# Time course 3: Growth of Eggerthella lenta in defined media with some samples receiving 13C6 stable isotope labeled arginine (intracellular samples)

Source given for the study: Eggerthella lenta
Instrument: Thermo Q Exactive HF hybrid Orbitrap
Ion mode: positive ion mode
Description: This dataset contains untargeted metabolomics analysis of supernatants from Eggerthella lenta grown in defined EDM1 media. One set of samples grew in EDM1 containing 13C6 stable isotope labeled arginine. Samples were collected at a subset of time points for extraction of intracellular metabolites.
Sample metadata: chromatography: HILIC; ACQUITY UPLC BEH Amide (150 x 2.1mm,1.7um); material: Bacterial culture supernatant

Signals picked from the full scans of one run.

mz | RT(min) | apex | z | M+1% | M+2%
231.1109 | 9.74 | 1.4e5 | - | - | -
214.0605 | 9.74 | 8.6e4 | - | - | -
119.0856 | 9.74 | 6.9e4 | - | - | -
214.1258 | 9.74 | 6.2e4 | - | - | -
200.0744 | 9.74 | 5.1e4 | - | - | -
213.9722 | 9.74 | 4.6e4 | - | - | -
215.0360 | 9.74 | 4.2e4 | - | - | -
218.0844 | 9.74 | 4.2e4 | - | - | -
121.0397 | 9.74 | 3.7e4 | - | - | -
288.1965 | 9.74 | 3.4e4 | - | - | -
128.1183 | 9.74 | 3.0e4 | - | - | -
214.0533 | 9.75 | 8.0e4 | - | - | -
195.1232 | 9.75 | 5.1e4 | - | - | -
176.1439 | 9.75 | 2.4e4 | - | - | -
121.0875 | 9.75 | 2.4e4 | - | - | -
140.0822 | 9.75 | 2.2e4 | - | - | -
214.1505 | 9.77 | 2.0e5 | - | - | -
196.1836 | 9.77 | 8.1e4 | - | - | -
133.0319 | 9.77 | 6.4e4 | - | - | -
214.1390 | 9.77 | 6.0e4 | - | - | -
213.9681 | 9.77 | 4.8e4 | - | - | -
584.8597 | 9.77 | 3.8e4 | - | - | -
606.3703 | 9.77 | 3.7e4 | 2 | 53 | -
496.3055 | 9.77 | 2.8e4 | - | - | -
183.1500 | 9.77 | 2.6e4 | - | - | -
179.1429 | 9.77 | 2.5e4 | - | - | -
193.1428 | 9.77 | 2.5e4 | - | - | -
214.9775 | 9.78 | 9.5e4 | - | - | -
214.1295 | 9.78 | 8.0e4 | - | - | -
158.0363 | 9.78 | 4.5e4 | - | - | -
198.1337 | 9.78 | 2.9e4 | - | - | -
143.1181 | 9.78 | 2.7e4 | - | - | -
139.0869 | 9.78 | 2.2e4 | - | - | -
127.0728 | 9.79 | 5.1e4 | - | - | -
220.1704 | 9.79 | 4.6e4 | - | - | -
159.0268 | 9.79 | 4.5e4 | - | - | -
236.9384 | 9.79 | 3.4e4 | - | - | -
196.1794 | 9.81 | 1.8e5 | - | - | -
74.0602 | 9.81 | 1.5e5 | - | - | -
196.2209 | 9.81 | 5.8e4 | - | - | -
215.1507 | 9.81 | 4.6e4 | - | - | -
213.9763 | 9.81 | 4.2e4 | - | - | -
119.0856 | 9.82 | 6.9e4 | - | - | -
184.1337 | 9.82 | 3.2e4 | - | - | -
119.0715 | 9.82 | 2.7e4 | - | - | -
178.1233 | 9.82 | 2.2e4 | - | - | -
214.0353 | 9.84 | 2.5e5 | - | - | -
214.1190 | 9.84 | 1.0e5 | - | - | -
214.0499 | 9.84 | 9.7e4 | - | - | -
214.1263 | 9.84 | 6.2e4 | - | - | -
128.9508 | 9.84 | 2.9e4 | - | - | -
185.0927 | 9.84 | 2.3e4 | - | - | -
114.0663 | 9.85 | 2.6e5 | - | - | -
78.0422 | 9.85 | 5.1e4 | - | - | -
166.0977 | 9.85 | 3.4e4 | - | - | -
227.2196 | 9.85 | 3.1e4 | - | - | -
118.1227 | 9.85 | 2.4e4 | - | - | -
141.0659 | 9.85 | 2.2e4 | - | - | -
198.1770 | 9.86 | 2.5e5 | - | - | -
214.1123 | 9.87 | 2.3e5 | - | - | -
106.0499 | 9.89 | 6.3e4 | - | - | -
160.1162 | 9.89 | 3.0e4 | - | - | -
120.0657 | 9.90 | 2.5e5 | - | - | -
74.0601 | 9.90 | 2.0e5 | - | - | -
231.1109 | 9.90 | 1.4e5 | - | - | -
213.2073 | 9.90 | 1.1e5 | - | - | -
214.2042 | 9.90 | 5.9e4 | - | - | -
73.0890 | 9.90 | 4.0e4 | - | - | -
75.0553 | 9.90 | 2.8e4 | - | - | -
144.0809 | 9.90 | 2.8e4 | - | - | -
156.1021 | 9.90 | 2.7e4 | - | - | -
86.0601 | 9.91 | 1.8e5 | - | - | -
196.1561 | 9.91 | 8.1e4 | - | - | -
196.1520 | 9.91 | 7.6e4 | - | - | -
196.1183 | 9.91 | 6.2e4 | - | - | -
196.2187 | 9.91 | 5.1e4 | - | - | -
220.1704 | 9.91 | 4.7e4 | - | - | -
213.9722 | 9.91 | 4.2e4 | - | - | -
215.0343 | 9.91 | 3.6e4 | - | - | -
179.0643 | 9.91 | 3.6e4 | - | - | -
188.1069 | 9.91 | 2.8e4 | - | - | -
171.1129 | 9.91 | 2.4e4 | - | - | -
185.0927 | 9.91 | 2.2e4 | - | - | -
214.0450 | 9.93 | 5.7e4 | - | - | -
118.0884 | 9.93 | 4.3e4 | - | - | -
150.1277 | 9.93 | 2.8e4 | - | - | -
540.8341 | 9.93 | 2.3e4 | - | - | -
214.2108 | 9.94 | 5.5e4 | - | - | -
513.8199 | 9.94 | 2.6e4 | - | - | -
164.9207 | 9.95 | 8.7e4 | - | - | -
216.0738 | 9.95 | 7.7e4 | - | - | -
132.1079 | 9.95 | 3.3e4 | - | - | -
157.0611 | 9.95 | 3.1e4 | - | - | -
193.1428 | 9.95 | 2.9e4 | - | - | -
161.0264 | 9.95 | 2.8e4 | - | - | -
73.0887 | 9.95 | 2.5e4 | - | - | -
236.9483 | 9.96 | 5.3e4 | - | - | -
116.1071 | 9.96 | 3.1e4 | - | - | -
142.9388 | 9.97 | 1.6e5 | - | - | -
198.1815 | 9.97 | 1.5e5 | - | - | -
181.9882 | 9.97 | 4.5e4 | - | - | -
78.0423 | 9.98 | 5.2e4 | - | - | -
138.0552 | 9.98 | 2.2e4 | - | - | -
214.0568 | 9.99 | 1.1e5 | - | - | -
214.1260 | 9.99 | 9.2e4 | - | - | -
134.1062 | 9.99 | 2.8e4 | - | - | -
119.0856 | 10.00 | 5.8e4 | - | - | -
196.2218 | 10.01 | 4.4e4 | - | - | -
153.0659 | 10.01 | 2.6e4 | - | - | -
195.4004 | 10.01 | 2.5e4 | - | - | -
117.9798 | 10.01 | 2.3e4 | - | - | -
215.0350 | 10.02 | 3.9e4 | - | - | -
100.0774 | 10.02 | 2.8e4 | - | - | -
100.0777 | 10.04 | 3.1e4 | - | - | -
86.0601 | 10.05 | 2.0e5 | - | - | -
74.0601 | 10.05 | 1.8e5 | - | - | -
110.0088 | 10.05 | 1.7e5 | - | - | -
214.1154 | 10.05 | 1.5e5 | - | - | -
196.1561 | 10.05 | 8.7e4 | - | - | -
215.0774 | 10.05 | 5.8e4 | - | - | -
200.0744 | 10.05 | 4.6e4 | - | - | -
140.9929 | 10.05 | 3.1e4 | - | - | -
157.9907 | 10.05 | 2.5e4 | - | - | -
153.1024 | 10.05 | 2.3e4 | - | - | -
178.1232 | 10.05 | 2.2e4 | - | - | -
140.9618 | 10.06 | 6.6e4 | - | - | -
119.0856 | 10.06 | 6.4e4 | - | - | -
118.0884 | 10.06 | 5.5e4 | - | - | -
214.1700 | 10.06 | 4.0e4 | - | - | -
153.0330 | 10.06 | 3.8e4 | - | - | -
104.0528 | 10.06 | 3.0e4 | - | - | -
142.1227 | 10.06 | 2.2e4 | - | - | -
145.1052 | 10.07 | 2.4e4 | - | - | -
198.1768 | 10.08 | 2.3e5 | - | - | -
214.0638 | 10.08 | 1.6e5 | - | - | -
213.9721 | 10.08 | 4.9e4 | - | - | -
214.3127 | 10.08 | 3.8e4 | - | - | -
200.1849 | 10.08 | 2.6e4 | - | - | -
163.9651 | 10.08 | 2.2e4 | - | - | -
198.1947 | 10.09 | 6.2e4 | - | - | -
106.0498 | 10.09 | 4.2e4 | - | - | -
104.1070 | 10.09 | 2.8e4 | - | - | -
151.0354 | 10.10 | 2.1e5 | 1 | 19 | -
100.1122 | 10.10 | 1.4e5 | - | - | -
119.0856 | 10.10 | 6.4e4 | - | - | -
144.0851 | 10.10 | 3.5e4 | - | - | -
112.1122 | 10.10 | 2.8e4 | - | - | -
184.1337 | 10.10 | 2.7e4 | - | - | -
540.8331 | 10.10 | 2.6e4 | - | - | -
171.0766 | 10.10 | 2.3e4 | - | - | -
118.1227 | 10.10 | 2.2e4 | - | - | -
129.0201 | 10.10 | 2.2e4 | - | - | -
214.0672 | 10.11 | 2.3e5 | - | - | -
70.0653 | 10.11 | 2.3e5 | - | - | -
88.0758 | 10.11 | 2.3e5 | - | - | -
74.0601 | 10.11 | 1.7e5 | - | - | -
84.0809 | 10.11 | 1.5e5 | - | - | -
128.0194 | 10.11 | 1.1e5 | - | - | -
158.0194 | 10.11 | 6.5e4 | - | - | -
227.2196 | 10.11 | 3.4e4 | - | - | -
80.0495 | 10.11 | 3.2e4 | - | - | -
587.7406 | 10.11 | 3.0e4 | - | - | -
132.1214 | 10.11 | 2.3e4 | - | - | -
196.1839 | 10.13 | 7.3e4 | - | - | -
233.1220 | 10.13 | 6.7e4 | - | - | -
231.1303 | 10.13 | 6.4e4 | - | - | -
195.1232 | 10.13 | 5.4e4 | - | - | -
159.0267 | 10.13 | 4.9e4 | - | - | -
73.0649 | 10.13 | 4.1e4 | - | - | -
157.0195 | 10.13 | 3.6e4 | - | - | -
142.9915 | 10.13 | 3.4e4 | - | - | -
112.0064 | 10.13 | 3.1e4 | - | - | -
157.1336 | 10.13 | 3.0e4 | - | - | -
142.1226 | 10.13 | 2.6e4 | - | - | -
128.1183 | 10.13 | 2.6e4 | - | - | -
75.0554 | 10.13 | 2.3e4 | - | - | -
196.1793 | 10.14 | 1.6e5 | - | - | -
215.1048 | 10.14 | 1.2e5 | - | - | -
197.1676 | 10.14 | 8.9e4 | - | - | -
198.1957 | 10.14 | 6.6e4 | - | - | -
158.0348 | 10.14 | 5.7e4 | - | - | -
471.7968 | 10.14 | 5.7e4 | - | - | -
78.0422 | 10.14 | 5.2e4 | - | - | -
198.1339 | 10.14 | 3.0e4 | - | - | -
155.0817 | 10.14 | 2.7e4 | - | - | -
188.1289 | 10.14 | 2.5e4 | - | - | -
196.1804 | 10.16 | 1.8e5 | - | - | -
132.1077 | 10.16 | 4.5e4 | - | - | -
146.0601 | 10.16 | 2.9e4 | - | - | -
160.0970 | 10.16 | 2.4e4 | - | - | -
74.0601 | 10.17 | 1.8e5 | - | - | -
518.3179 | 10.17 | 4.4e4 | - | - | -
196.9434 | 10.17 | 3.1e4 | - | - | -
215.0375 | 10.17 | 3.1e4 | - | - | -
178.1231 | 10.17 | 2.6e4 | - | - | -
125.0060 | 10.17 | 2.3e4 | - | - | -
114.0551 | 10.18 | 1.1e5 | - | - | -
214.1259 | 10.18 | 6.3e4 | - | - | -
214.0567 | 10.18 | 5.3e4 | - | - | -
69.0700 | 10.18 | 2.6e4 | - | - | -
76.0758 | 10.18 | 2.6e4 | - | - | -
119.0855 | 10.19 | 6.3e4 | - | - | -
214.1400 | 10.20 | 5.7e4 | - | - | -
228.2332 | 10.20 | 3.4e4 | - | - | -
144.0810 | 10.20 | 2.6e4 | - | - | -
78.0422 | 10.21 | 6.0e4 | - | - | -
100.0778 | 10.21 | 2.7e4 | - | - | -
171.0766 | 10.21 | 2.3e4 | - | - | -
84.9598 | 10.22 | 1.6e5 | - | - | -
213.8679 | 10.22 | 4.2e4 | - | - | -
159.0264 | 10.22 | 4.2e4 | - | - | -
73.0889 | 10.22 | 2.9e4 | - | - | -
160.1808 | 10.22 | 2.8e4 | - | - | -
158.1539 | 10.22 | 2.8e4 | - | - | -
153.1024 | 10.22 | 2.6e4 | - | - | -
198.1769 | 10.23 | 2.6e5 | - | - | -
196.1616 | 10.23 | 2.2e5 | - | - | -
215.0805 | 10.23 | 9.6e4 | - | - | -
220.1706 | 10.23 | 3.7e4 | - | - | -
171.1128 | 10.24 | 3.0e4 | - | - | -
214.1123 | 10.25 | 2.2e5 | - | - | -
84.0809 | 10.25 | 1.5e5 | - | - | -
196.1520 | 10.25 | 6.5e4 | - | - | -
217.0825 | 10.25 | 3.4e4 | - | - | -
236.9392 | 10.25 | 2.8e4 | - | - | -
108.0445 | 10.25 | 2.3e4 | - | - | -
496.3059 | 10.25 | 2.3e4 | - | - | -
96.0445 | 10.26 | 9.4e4 | - | - | -
196.2195 | 10.26 | 6.5e4 | - | - | -
106.0499 | 10.26 | 4.7e4 | - | - | -
584.8595 | 10.26 | 3.5e4 | - | - | -
140.0821 | 10.26 | 3.4e4 | - | - | -
174.1130 | 10.26 | 2.5e4 | - | - | -
119.0856 | 10.27 | 6.8e4 | - | - | -
218.1531 | 10.27 | 4.9e4 | - | - | -
103.0543 | 10.27 | 3.7e4 | - | - | -
196.1783 | 10.29 | 1.7e5 | - | - | -
215.1044 | 10.29 | 1.3e5 | - | - | -
214.9774 | 10.29 | 1.0e5 | - | - | -
197.1680 | 10.29 | 8.0e4 | - | - | -
74.0786 | 10.29 | 3.1e4 | - | - | -
214.0601 | 10.30 | 1.2e5 | - | - | -
118.0689 | 10.30 | 5.0e4 | - | - | -
62.0603 | 10.30 | 3.3e4 | - | - | -
185.0927 | 10.30 | 2.5e4 | - | - | -
160.0970 | 10.30 | 2.2e4 | - | - | -
103.9556 | 10.31 | 1.1e5 | - | - | -
214.1226 | 10.31 | 7.7e4 | - | - | -
196.1868 | 10.31 | 6.2e4 | - | - | -
78.0423 | 10.31 | 5.4e4 | - | - | -
166.0978 | 10.31 | 3.1e4 | - | - | -
195.3987 | 10.31 | 2.8e4 | - | - | -
172.0974 | 10.31 | 2.6e4 | - | - | -
107.0704 | 10.32 | 1.0e5 | - | - | -
231.1030 | 10.32 | 9.7e4 | - | - | -
106.0499 | 10.32 | 4.4e4 | - | - | -
171.0766 | 10.32 | 2.6e4 | - | - | -
138.0552 | 10.32 | 2.2e4 | - | - | -
200.0747 | 10.33 | 4.8e4 | - | - | -
214.1122 | 10.34 | 2.3e5 | - | - | -
159.0266 | 10.34 | 6.6e4 | - | - | -
214.0265 | 10.34 | 6.0e4 | - | - | -
179.1437 | 10.34 | 2.8e4 | - | - | -
155.0816 | 10.34 | 2.4e4 | - | - | -
112.0506 | 10.35 | 2.3e4 | - | - | -
78.0422 | 10.36 | 5.4e4 | - | - | -
209.0923 | 10.36 | 4.9e4 | - | - | -
157.0196 | 10.36 | 4.5e4 | - | - | -
140.9971 | 10.36 | 4.0e4 | - | - | -
128.9509 | 10.36 | 3.7e4 | - | - | -
105.9539 | 10.38 | 6.5e4 | - | - | -
231.1303 | 10.38 | 6.2e4 | - | - | -
195.1235 | 10.38 | 4.9e4 | - | - | -
214.0671 | 10.40 | 2.7e5 | - | - | -
215.1045 | 10.40 | 1.3e5 | - | - | -
288.1965 | 10.40 | 4.2e4 | - | - | -
161.0264 | 10.40 | 2.5e4 | - | - | -
130.0864 | 10.41 | 2.4e5 | - | - | -
84.0809 | 10.41 | 1.9e5 | - | - | -
214.2041 | 10.41 | 6.5e4 | - | - | -
139.0868 | 10.41 | 3.7e4 | - | - | -
69.0448 | 10.41 | 3.3e4 | - | - | -
169.0971 | 10.41 | 2.4e4 | - | - | -
104.8995 | 10.41 | 2.3e4 | - | - | -
134.1064 | 10.41 | 2.2e4 | - | - | -
214.0431 | 10.43 | 4.0e4 | - | - | -
147.9837 | 10.43 | 2.9e4 | - | - | -
350.8927 | 10.44 | 3.5e4 | - | - | -
166.0978 | 10.44 | 3.1e4 | - | - | -
214.1258 | 10.45 | 5.6e4 | - | - | -
196.1186 | 10.45 | 5.5e4 | - | - | -
179.0644 | 10.45 | 2.5e4 | - | - | -
214.1342 | 10.46 | 8.0e4 | - | - | -
159.0266 | 10.46 | 6.0e4 | - | - | -
562.8462 | 10.46 | 3.7e4 | - | - | -
74.0976 | 10.46 | 2.8e4 | - | - | -
100.0774 | 10.47 | 4.1e4 | - | - | -
106.0497 | 10.47 | 3.8e4 | - | - | -
81.0335 | 10.47 | 3.6e4 | - | - | -
228.2336 | 10.47 | 3.3e4 | - | - | -
288.9209 | 10.47 | 3.2e4 | - | - | -
153.1025 | 10.47 | 2.7e4 | - | - | -
214.2114 | 10.49 | 4.9e4 | - | - | -
60.0640 | 10.49 | 2.5e4 | - | - | -
157.1336 | 10.49 | 2.2e4 | - | - | -
214.0291 | 10.50 | 2.2e5 | - | - | -
196.1795 | 10.50 | 1.8e5 | - | - | -
215.1041 | 10.50 | 1.4e5 | - | - | -
198.1956 | 10.50 | 8.0e4 | - | - | -
255.9444 | 10.50 | 7.5e4 | - | - | -
158.0346 | 10.50 | 6.1e4 | - | - | -
214.0404 | 10.50 | 4.4e4 | - | - | -
462.1472 | 10.50 | 3.2e4 | - | - | -
72.0821 | 10.50 | 3.0e4 | - | - | -
185.1282 | 10.50 | 2.8e4 | - | - | -
76.0758 | 10.50 | 2.7e4 | - | - | -
198.1768 | 10.51 | 2.3e5 | - | - | -
158.0191 | 10.51 | 5.8e4 | - | - | -
73.0842 | 10.51 | 5.6e4 | - | - | -
159.0264 | 10.51 | 4.9e4 | - | - | -
213.9672 | 10.51 | 4.9e4 | - | - | -
206.0668 | 10.51 | 4.1e4 | - | - | -
215.1506 | 10.51 | 4.0e4 | - | - | -
183.9890 | 10.51 | 2.5e4 | - | - | -
220.9343 | 10.52 | 9.7e4 | - | - | -
196.1835 | 10.52 | 9.2e4 | - | - | -
214.9175 | 10.52 | 8.8e4 | - | - | -
282.9055 | 10.52 | 7.0e4 | - | - | -
518.3177 | 10.52 | 4.0e4 | - | - | -
170.1175 | 10.52 | 2.7e4 | - | - | -
155.0815 | 10.52 | 2.4e4 | - | - | -
160.0970 | 10.52 | 2.4e4 | - | - | -
119.0856 | 10.53 | 7.0e4 | - | - | -
97.0761 | 10.53 | 5.0e4 | - | - | -
315.8799 | 10.53 | 3.4e4 | - | - | -
143.1181 | 10.53 | 3.0e4 | - | - | -
124.0395 | 10.53 | 2.2e4 | - | - | -
105.0449 | 10.54 | 2.2e5 | - | - | -
214.1286 | 10.54 | 8.7e4 | - | - | -
152.9473 | 10.54 | 7.7e4 | - | - | -
197.1683 | 10.54 | 7.1e4 | - | - | -
218.1532 | 10.54 | 4.6e4 | - | - | -
168.0162 | 10.54 | 4.1e4 | - | - | -
220.1705 | 10.54 | 3.6e4 | - | - | -
102.9703 | 10.54 | 3.4e4 | - | - | -
142.1227 | 10.54 | 2.8e4 | - | - | -
143.0049 | 10.54 | 2.3e4 | - | - | -
214.0672 | 10.55 | 2.4e5 | - | - | -
215.1124 | 10.55 | 4.0e4 | - | - | -
177.9580 | 10.55 | 3.5e4 | - | - | -
184.1337 | 10.55 | 2.5e4 | - | - | -
196.1560 | 10.57 | 8.9e4 | - | - | -
87.0442 | 10.57 | 4.5e4 | - | - | -
88.9527 | 10.57 | 4.0e4 | - | - | -
100.0780 | 10.57 | 3.8e4 | - | - | -
339.0692 | 10.57 | 3.3e4 | - | - | -
129.9791 | 10.57 | 3.2e4 | - | - | -
198.2371 | 10.57 | 3.1e4 | - | - | -
69.0449 | 10.57 | 3.1e4 | - | - | -
587.7402 | 10.57 | 3.1e4 | - | - | -
117.0659 | 10.57 | 2.9e4 | - | - | -
198.1341 | 10.57 | 2.8e4 | - | - | -
74.0786 | 10.57 | 2.6e4 | - | - | -
146.0967 | 10.57 | 2.5e4 | - | - | -
198.1813 | 10.58 | 1.5e5 | - | - | -
214.0602 | 10.58 | 1.2e5 | - | - | -
142.9766 | 10.58 | 3.8e4 | - | - | -
104.1071 | 10.58 | 3.0e4 | - | - | -
195.3988 | 10.58 | 3.0e4 | - | - | -
193.1429 | 10.58 | 2.6e4 | - | - | -
214.2044 | 10.59 | 6.3e4 | - | - | -
213.8687 | 10.59 | 3.7e4 | - | - | -
73.0889 | 10.59 | 3.0e4 | - | - | -
70.0653 | 10.60 | 2.5e5 | - | - | -
213.9721 | 10.60 | 4.0e4 | - | - | -
99.5312 | 10.61 | 2.6e4 | - | - | -
74.0601 | 10.62 | 2.5e5 | - | - | -
200.0742 | 10.62 | 6.6e4 | - | - | -
106.0499 | 10.62 | 5.0e4 | - | - | -
184.0027 | 10.62 | 4.0e4 | - | - | -
606.3702 | 10.62 | 3.4e4 | - | - | -
146.0601 | 10.62 | 3.0e4 | - | - | -
350.8925 | 10.62 | 2.9e4 | - | - | -
188.1068 | 10.62 | 2.7e4 | - | - | -
101.9499 | 10.62 | 2.2e4 | - | - | -
231.1303 | 10.63 | 7.1e4 | - | - | -
185.0230 | 10.63 | 5.1e4 | - | - | -
130.9665 | 10.64 | 2.4e4 | - | - | -
154.1227 | 10.64 | 2.3e4 | - | - | -
86.0601 | 10.65 | 2.6e5 | - | - | -
214.0389 | 10.65 | 5.5e4 | - | - | -
214.0565 | 10.66 | 7.9e4 | - | - | -
132.1044 | 10.66 | 7.7e4 | - | - | -
213.9750 | 10.66 | 6.1e4 | - | - | -
106.0499 | 10.66 | 4.9e4 | - | - | -
118.0886 | 10.66 | 4.7e4 | - | - | -
371.3163 | 10.66 | 4.4e4 | - | - | -
584.8596 | 10.66 | 3.0e4 | - | - | -
90.5259 | 10.66 | 2.6e4 | - | - | -
97.9689 | 10.68 | 1.4e5 | - | - | -
